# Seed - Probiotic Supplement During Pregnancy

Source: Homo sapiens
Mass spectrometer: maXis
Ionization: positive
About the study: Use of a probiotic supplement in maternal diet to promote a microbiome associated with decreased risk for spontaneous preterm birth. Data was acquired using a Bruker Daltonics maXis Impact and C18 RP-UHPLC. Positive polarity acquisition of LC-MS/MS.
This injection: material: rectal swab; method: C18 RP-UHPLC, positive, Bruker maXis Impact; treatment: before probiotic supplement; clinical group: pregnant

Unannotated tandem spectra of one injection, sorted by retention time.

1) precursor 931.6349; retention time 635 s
117.960 : 12
190.903 : 14
337.110 : 14
447.290 : 14
679.458 : 11
902.610 : 11
903.118 : 20
930.130 : 11
931.637 : 999

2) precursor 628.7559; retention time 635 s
99.080 : 8
115.964 : 7
174.072 : 10
183.074 : 7
191.023 : 11
203.093 : 16
249.062 : 13
261.132 : 11
307.107 : 12
313.198 : 8
365.141 : 9
371.244 : 9
380.245 : 11
389.246 : 14
409.269 : 8
423.191 : 7
445.273 : 7
447.287 : 8
496.824 : 6
503.319 : 7
505.330 : 8
539.264 : 8
563.379 : 16
619.407 : 9
621.421 : 14
622.424 : 7
626.387 : 6
628.756 : 999

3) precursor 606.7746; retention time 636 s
59.055 : 87
87.045 : 320
99.079 : 181
101.097 : 215
108.086 : 103
115.077 : 243
115.964 : 280
117.092 : 999
117.960 : 154
157.122 : 320
158.129 : 122
173.117 : 115
175.133 : 599
203.097 : 91
231.162 : 115
233.175 : 222
261.133 : 198
447.290 : 103
475.289 : 123
603.400 : 192
604.411 : 123
604.734 : 113

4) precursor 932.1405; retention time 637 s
117.092 : 8
215.142 : 8
233.173 : 7
447.289 : 7
679.460 : 8
930.631 : 143
932.140 : 999

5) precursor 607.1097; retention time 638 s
87.046 : 291
99.081 : 288
101.096 : 103
108.088 : 124
115.076 : 321
116.081 : 84
117.092 : 999
117.960 : 72
119.957 : 74
157.123 : 325
158.126 : 98
175.133 : 632
233.176 : 259
604.404 : 73
605.307 : 106

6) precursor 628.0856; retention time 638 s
115.076 : 30
117.092 : 70
174.073 : 121
203.092 : 93
209.031 : 34
232.114 : 68
233.112 : 40
247.047 : 54
249.064 : 103
251.059 : 39
261.134 : 47
305.086 : 34
307.104 : 36
365.146 : 51
380.249 : 37
389.250 : 58
409.263 : 53
447.292 : 92
467.303 : 36
505.328 : 46
539.272 : 58
563.377 : 41
597.309 : 32
621.412 : 73
622.417 : 29
625.036 : 95
626.043 : 39
628.083 : 999

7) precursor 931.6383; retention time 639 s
115.964 : 6
117.091 : 6
117.960 : 5
175.137 : 5
206.140 : 6
215.144 : 5
389.251 : 6
447.290 : 5
505.333 : 7
563.375 : 7
621.417 : 8
679.456 : 8
737.491 : 9
931.639 : 999

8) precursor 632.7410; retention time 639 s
249.061 : 45
628.753 : 51
629.091 : 317
629.425 : 999
629.760 : 606
630.095 : 187
630.426 : 73

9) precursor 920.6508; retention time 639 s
99.082 : 319
115.077 : 507
117.092 : 798
157.103 : 410
157.122 : 430
175.134 : 675
186.123 : 718
206.138 : 326
215.145 : 375
233.174 : 461
389.250 : 672
445.275 : 264
447.291 : 670
448.295 : 274
505.334 : 971
563.375 : 617
621.416 : 825
622.414 : 308
679.458 : 857
680.458 : 314
737.494 : 595
795.543 : 711
853.580 : 533
911.618 : 354
916.617 : 348
917.119 : 999
917.617 : 667
918.120 : 490

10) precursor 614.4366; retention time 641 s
79.067 : 105
81.033 : 156
87.045 : 523
99.081 : 419
108.086 : 999
115.075 : 458
117.091 : 679
137.107 : 276
157.122 : 372
166.128 : 246
175.133 : 614
186.122 : 165
233.175 : 510
313.198 : 160
331.206 : 160
371.238 : 113
387.235 : 117
389.249 : 542
390.251 : 136
445.274 : 162
447.291 : 663
448.292 : 161
487.327 : 118
503.315 : 171
505.332 : 442
506.336 : 207
563.376 : 426
564.375 : 112

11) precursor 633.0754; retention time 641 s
174.071 : 51
191.021 : 41
247.046 : 62
249.063 : 89
305.087 : 47
307.102 : 74
365.150 : 60
447.289 : 65
481.229 : 49
505.334 : 68
563.377 : 76
597.309 : 50
621.417 : 99
629.088 : 90
629.424 : 582
629.759 : 999
630.092 : 483
630.430 : 120
630.760 : 62

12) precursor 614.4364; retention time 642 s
79.066 : 82
81.033 : 199
87.045 : 397
99.081 : 308
101.097 : 144
108.087 : 999
115.077 : 311
117.092 : 664
137.107 : 367
157.103 : 98
157.122 : 363
166.128 : 273
175.133 : 491
186.123 : 160
195.149 : 99
233.174 : 294
291.216 : 87
313.197 : 164
331.209 : 179
371.241 : 123
389.248 : 442
429.283 : 103
447.291 : 581
448.293 : 144
505.334 : 456
506.339 : 119
563.376 : 379
564.377 : 143

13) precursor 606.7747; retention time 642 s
59.052 : 69
79.066 : 87
87.046 : 598
97.066 : 94
99.081 : 454
101.097 : 142
108.086 : 236
115.075 : 489
115.965 : 216
117.066 : 54
117.092 : 999
117.961 : 128
118.096 : 120
157.123 : 296
175.132 : 799
176.136 : 52
193.141 : 75
233.172 : 213
291.219 : 59
309.228 : 71
367.263 : 62
425.308 : 55
604.406 : 58

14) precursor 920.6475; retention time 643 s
99.082 : 275
117.091 : 999
157.103 : 414
157.121 : 357
175.133 : 787
177.119 : 227
186.124 : 614
206.138 : 251
233.175 : 445
291.217 : 222
389.252 : 651
447.290 : 936
505.334 : 724
506.334 : 228
563.372 : 772
564.375 : 256
621.418 : 769
622.417 : 236
679.456 : 769
680.464 : 301
737.499 : 662
738.502 : 256
795.538 : 725
796.544 : 290
853.578 : 430
911.620 : 399
917.119 : 352
917.619 : 238

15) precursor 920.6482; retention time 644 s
99.081 : 384
115.076 : 321
117.092 : 956
157.104 : 493
157.121 : 557
175.133 : 727
186.124 : 722
206.139 : 334
215.147 : 257
233.173 : 452
331.208 : 224
389.250 : 809
447.291 : 999
505.333 : 726
563.378 : 693
564.381 : 231
621.416 : 938
622.415 : 259
679.457 : 764
680.460 : 389
735.479 : 288
737.502 : 763
795.543 : 635
796.547 : 235
853.582 : 486
854.583 : 265
911.620 : 424
917.118 : 319

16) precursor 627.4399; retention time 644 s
99.080 : 67
117.092 : 110
155.079 : 78
174.072 : 178
175.071 : 83
203.094 : 146
204.089 : 65
232.113 : 168
233.110 : 66
249.062 : 122
261.135 : 154
307.103 : 74
380.245 : 63
389.249 : 95
409.267 : 114
438.287 : 106
438.788 : 63
447.293 : 179
467.310 : 80
481.227 : 86
505.332 : 109
506.339 : 59
539.273 : 71
542.007 : 75
563.375 : 60
621.414 : 137
624.031 : 999
625.036 : 152

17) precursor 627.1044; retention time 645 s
117.092 : 106
161.081 : 56
174.071 : 182
175.070 : 117
175.131 : 56
203.092 : 124
204.094 : 63
232.113 : 173
249.061 : 87
290.156 : 58
365.146 : 49
389.251 : 96
409.266 : 56
438.291 : 92
447.291 : 81
467.304 : 45
477.990 : 56
479.992 : 48
496.328 : 68
505.338 : 65
539.263 : 54
542.011 : 113
560.022 : 46
563.376 : 95
621.413 : 132
623.030 : 92
624.029 : 999
625.029 : 210

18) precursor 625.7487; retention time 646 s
477.988 : 54
540.003 : 120
541.007 : 106
622.027 : 611
623.029 : 999
624.031 : 195

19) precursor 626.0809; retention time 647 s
541.007 : 118
559.016 : 45
622.028 : 77
623.029 : 999
624.031 : 258

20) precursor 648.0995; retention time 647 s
115.965 : 37
117.960 : 36
174.071 : 70
175.070 : 24
177.133 : 17
191.022 : 21
203.092 : 18
232.113 : 21
233.172 : 20
247.048 : 27
249.047 : 17
261.133 : 32
290.152 : 27
337.105 : 195
338.106 : 60
365.147 : 19
397.214 : 22
423.184 : 22
445.272 : 20
447.286 : 24
505.334 : 22
525.343 : 20
621.417 : 23
628.761 : 25
629.088 : 40
629.420 : 25
639.739 : 17
648.103 : 999

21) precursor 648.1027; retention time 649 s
87.046 : 13
115.966 : 26
117.960 : 23
139.987 : 12
177.126 : 11
204.093 : 12
207.103 : 10
232.114 : 12
247.046 : 19
249.060 : 23
262.132 : 21
290.155 : 12
307.100 : 12
319.185 : 11
331.212 : 18
337.103 : 134
338.107 : 41
365.143 : 15
447.286 : 26
496.338 : 13
505.334 : 10
539.271 : 13
621.412 : 24
622.407 : 15
628.756 : 10
629.421 : 18
639.730 : 10
648.101 : 999

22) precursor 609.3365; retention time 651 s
87.048 : 28
99.081 : 28
115.075 : 34
117.092 : 64
117.960 : 48
291.214 : 21
607.320 : 289
609.338 : 999

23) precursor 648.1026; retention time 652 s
115.964 : 7
117.960 : 7
174.071 : 8
191.023 : 7
203.092 : 8
232.109 : 6
247.048 : 7
249.060 : 11
261.136 : 5
262.134 : 5
290.155 : 6
331.207 : 7
337.105 : 51
338.108 : 12
365.139 : 7
387.236 : 6
389.248 : 10
429.282 : 6
438.283 : 7
438.791 : 5
447.291 : 15
503.320 : 5
505.334 : 14
539.278 : 7
563.377 : 8
621.412 : 16
648.103 : 999

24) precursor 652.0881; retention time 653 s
337.103 : 167
621.416 : 40
648.102 : 63
648.436 : 579
648.773 : 999
649.107 : 731
649.440 : 253
649.771 : 49

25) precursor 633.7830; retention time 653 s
81.032 : 164
87.045 : 540
99.080 : 262
108.086 : 999
115.077 : 483
115.964 : 257
117.091 : 676
117.960 : 180
137.106 : 388
157.121 : 457
166.127 : 217
175.133 : 574
186.123 : 179
233.175 : 494
331.213 : 216
387.236 : 201
389.252 : 415
390.253 : 144
429.283 : 170
445.276 : 147
447.290 : 605
503.318 : 173
505.332 : 492
506.338 : 135
545.369 : 152
561.360 : 180
563.380 : 327
621.420 : 358

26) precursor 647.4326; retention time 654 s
115.962 : 42
117.091 : 57
155.077 : 36
174.073 : 78
203.093 : 52
232.110 : 42
233.113 : 45
247.050 : 45
249.062 : 42
261.133 : 49
307.103 : 35
313.198 : 38
331.205 : 41
337.105 : 199
351.223 : 35
389.249 : 84
409.266 : 52
423.185 : 33
438.285 : 74
447.292 : 52
467.306 : 30
481.223 : 40
496.326 : 42
505.332 : 77
554.877 : 31
563.373 : 62
621.414 : 98
647.431 : 999

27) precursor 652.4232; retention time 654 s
117.092 : 49
191.020 : 48
232.114 : 41
247.048 : 57
249.063 : 68
305.100 : 42
307.102 : 63
337.105 : 192
338.107 : 41
365.143 : 50
447.294 : 41
505.337 : 70
563.372 : 81
621.421 : 92
648.437 : 142
648.771 : 548
649.106 : 999
649.439 : 500
649.774 : 127
650.106 : 54

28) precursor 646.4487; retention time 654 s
99.081 : 349
115.964 : 535
117.090 : 370
155.080 : 380
157.123 : 386
174.072 : 515
175.134 : 350
203.091 : 466
231.112 : 522
232.114 : 349
233.173 : 401
249.065 : 342
261.135 : 695
337.102 : 553
380.243 : 553
389.244 : 842
409.263 : 824
438.286 : 801
438.788 : 380
447.289 : 921
467.311 : 505
496.330 : 466
505.334 : 999
506.329 : 353
539.269 : 349
554.371 : 373
563.382 : 479
621.414 : 555

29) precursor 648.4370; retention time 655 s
117.092 : 7
174.070 : 6
232.112 : 5
247.048 : 6
249.059 : 7
307.104 : 8
337.103 : 20
380.242 : 7
389.248 : 8
409.266 : 8
438.286 : 7
447.292 : 14
467.308 : 6
505.334 : 10
563.373 : 8
621.416 : 8
648.437 : 999

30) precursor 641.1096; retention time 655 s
117.092 : 594
157.103 : 225
175.133 : 337
186.124 : 215
313.197 : 336
331.208 : 245
351.224 : 358
371.240 : 233
380.244 : 727
380.744 : 290
389.248 : 680
409.265 : 761
409.768 : 494
438.286 : 999
438.787 : 444
447.291 : 718
467.306 : 774
467.807 : 535
487.324 : 198
496.327 : 622
496.828 : 232
505.333 : 426
525.345 : 396
554.370 : 240
621.414 : 259
638.087 : 469
638.423 : 589
638.756 : 311

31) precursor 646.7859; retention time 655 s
117.091 : 556
155.078 : 280
174.073 : 611
175.132 : 368
186.124 : 321
203.092 : 541
249.060 : 381
331.208 : 286
337.106 : 999
342.220 : 302
380.243 : 345
389.251 : 339
409.265 : 489
409.764 : 288
423.186 : 437
438.282 : 627
447.292 : 650
467.307 : 761
496.324 : 319
503.316 : 279
505.338 : 382
563.376 : 496
597.309 : 286
621.414 : 873
643.444 : 280

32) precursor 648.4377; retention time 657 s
117.091 : 6
174.071 : 8
249.060 : 6
337.104 : 14
380.242 : 6
389.250 : 8
409.269 : 5
447.291 : 10
467.306 : 5
496.331 : 5
505.333 : 8
563.374 : 10
621.416 : 11
648.437 : 999

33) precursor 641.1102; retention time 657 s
117.092 : 579
175.134 : 321
186.123 : 213
313.198 : 276
331.207 : 235
351.223 : 352
351.726 : 214
371.241 : 356
380.245 : 625
380.747 : 253
389.249 : 775
409.267 : 999
409.769 : 312
438.284 : 936
438.788 : 335
439.291 : 186
447.290 : 831
467.308 : 861
467.811 : 369
496.328 : 553
496.829 : 288
505.332 : 373
525.347 : 418
554.370 : 225
563.376 : 215
621.416 : 223
638.090 : 264
638.422 : 262

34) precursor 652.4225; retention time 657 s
174.072 : 45
191.022 : 44
247.048 : 55
249.062 : 46
307.102 : 50
337.104 : 124
365.146 : 51
447.289 : 59
563.374 : 54
621.417 : 82
648.437 : 112
648.772 : 588
649.107 : 999
649.440 : 512
649.776 : 145
650.113 : 51

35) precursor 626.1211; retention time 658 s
117.092 : 44
541.006 : 105
622.027 : 93
623.028 : 999
624.031 : 267

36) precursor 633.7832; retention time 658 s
79.065 : 206
81.032 : 272
87.045 : 562
99.081 : 311
101.097 : 268
108.086 : 853
115.076 : 581
117.091 : 999
137.107 : 467
157.122 : 678
166.127 : 344
175.132 : 856
186.122 : 329
195.148 : 167
197.113 : 161
233.174 : 466
331.210 : 243
389.249 : 811
390.254 : 167
429.279 : 206
447.290 : 757
448.293 : 207
505.334 : 737
506.337 : 197
563.378 : 429
564.378 : 182
621.413 : 504
622.418 : 198

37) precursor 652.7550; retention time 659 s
117.091 : 68
174.072 : 145
191.021 : 84
203.092 : 75
209.031 : 84
247.046 : 120
249.063 : 151
251.059 : 103
305.093 : 76
307.104 : 114
337.104 : 293
365.144 : 98
389.249 : 70
423.188 : 91
447.292 : 104
481.227 : 99
505.334 : 150
539.268 : 76
563.374 : 184
597.314 : 78
621.415 : 231
622.419 : 83
648.768 : 136
649.107 : 973
649.440 : 999
649.772 : 495
650.112 : 118
652.763 : 92

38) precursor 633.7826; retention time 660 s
81.032 : 173
87.045 : 368
99.082 : 372
101.096 : 113
108.086 : 999
115.076 : 306
117.091 : 785
117.960 : 153
137.107 : 400
157.122 : 335
166.128 : 195
175.132 : 595
186.122 : 122
233.175 : 332
331.207 : 130
371.239 : 176
389.250 : 454
429.280 : 225
445.274 : 137
447.291 : 571
448.297 : 143
487.322 : 215
505.330 : 505
506.338 : 183
563.373 : 469
564.379 : 125
621.416 : 335
622.417 : 119

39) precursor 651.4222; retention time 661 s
648.102 : 613
648.436 : 999
648.771 : 576
649.105 : 286
649.439 : 97

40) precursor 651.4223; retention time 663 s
648.102 : 583
648.437 : 999
648.771 : 585
649.105 : 307
649.440 : 111

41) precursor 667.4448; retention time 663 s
115.964 : 35
117.090 : 23
174.073 : 64
175.069 : 30
203.090 : 24
204.091 : 18
232.113 : 54
249.062 : 24
261.134 : 33
262.131 : 20
290.153 : 29
305.101 : 15
307.106 : 22
365.141 : 16
408.251 : 16
438.284 : 27
467.302 : 15
539.269 : 16
543.307 : 16
621.414 : 27
648.100 : 104
648.440 : 92
648.774 : 76
649.100 : 19
658.741 : 20
659.075 : 17
664.444 : 18
667.448 : 999

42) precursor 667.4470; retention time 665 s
99.082 : 13
115.963 : 44
117.959 : 12
174.071 : 12
175.071 : 18
191.021 : 12
203.090 : 30
231.115 : 12
232.111 : 12
261.130 : 11
262.134 : 15
331.209 : 13
387.236 : 10
389.247 : 12
397.210 : 10
398.205 : 10
426.233 : 15
447.288 : 15
467.300 : 10
505.337 : 12
621.412 : 10
648.096 : 58
648.435 : 57
648.767 : 35
649.102 : 15
658.745 : 10
659.418 : 10
667.448 : 999

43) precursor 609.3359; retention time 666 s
115.964 : 19
117.961 : 18
119.957 : 17
607.320 : 255
607.527 : 16
609.336 : 999

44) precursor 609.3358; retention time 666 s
115.965 : 23
117.960 : 40
606.326 : 14
607.319 : 213
607.518 : 11
609.336 : 999

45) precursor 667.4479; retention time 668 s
115.964 : 6
175.132 : 5
389.250 : 7
409.267 : 6
505.329 : 7
525.344 : 6
621.408 : 6
648.101 : 14
648.436 : 9
648.776 : 6
667.448 : 999

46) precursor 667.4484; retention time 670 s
389.247 : 6
438.285 : 6
447.290 : 6
505.331 : 6
667.448 : 999

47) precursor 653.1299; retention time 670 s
99.081 : 125
108.087 : 444
115.075 : 178
115.965 : 84
117.092 : 172
117.959 : 127
137.107 : 117
157.121 : 257
166.126 : 164
175.133 : 252
176.136 : 89
186.124 : 104
231.158 : 81
337.102 : 999
338.103 : 259
389.246 : 178
390.254 : 79
429.279 : 88
447.295 : 252
505.335 : 145
506.338 : 77
563.380 : 169
621.411 : 151
642.100 : 107
642.444 : 98
649.441 : 186
649.777 : 192
650.104 : 96

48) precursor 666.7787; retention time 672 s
117.092 : 20
157.103 : 24
371.241 : 18
380.244 : 37
380.744 : 39
389.249 : 31
408.256 : 22
409.264 : 30
438.285 : 40
438.788 : 18
445.278 : 23
447.289 : 38
467.305 : 33
467.805 : 26
496.323 : 33
496.828 : 18
505.333 : 36
563.376 : 27
621.419 : 32
666.778 : 999

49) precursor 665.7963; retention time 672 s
117.091 : 398
313.199 : 315
380.246 : 361
389.252 : 530
409.262 : 540
438.287 : 486
438.785 : 325
447.289 : 999
467.308 : 660
467.806 : 422
496.324 : 315
496.826 : 290
505.333 : 645
563.378 : 302
621.410 : 560
622.415 : 263
663.454 : 430

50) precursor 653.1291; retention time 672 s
87.044 : 180
99.081 : 203
101.095 : 93
108.087 : 525
115.076 : 181
115.963 : 186
117.091 : 455
117.960 : 133
137.107 : 94
157.124 : 231
166.126 : 203
175.133 : 265
233.174 : 158
337.105 : 999
338.108 : 223
371.240 : 88
389.247 : 265
445.271 : 137
447.286 : 262
448.293 : 138
505.334 : 239
561.359 : 123
563.376 : 227
591.360 : 100
619.396 : 82
621.408 : 129
649.776 : 148
650.099 : 79

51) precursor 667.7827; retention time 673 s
666.776 : 52
667.111 : 60
667.448 : 885
667.783 : 999
668.117 : 613
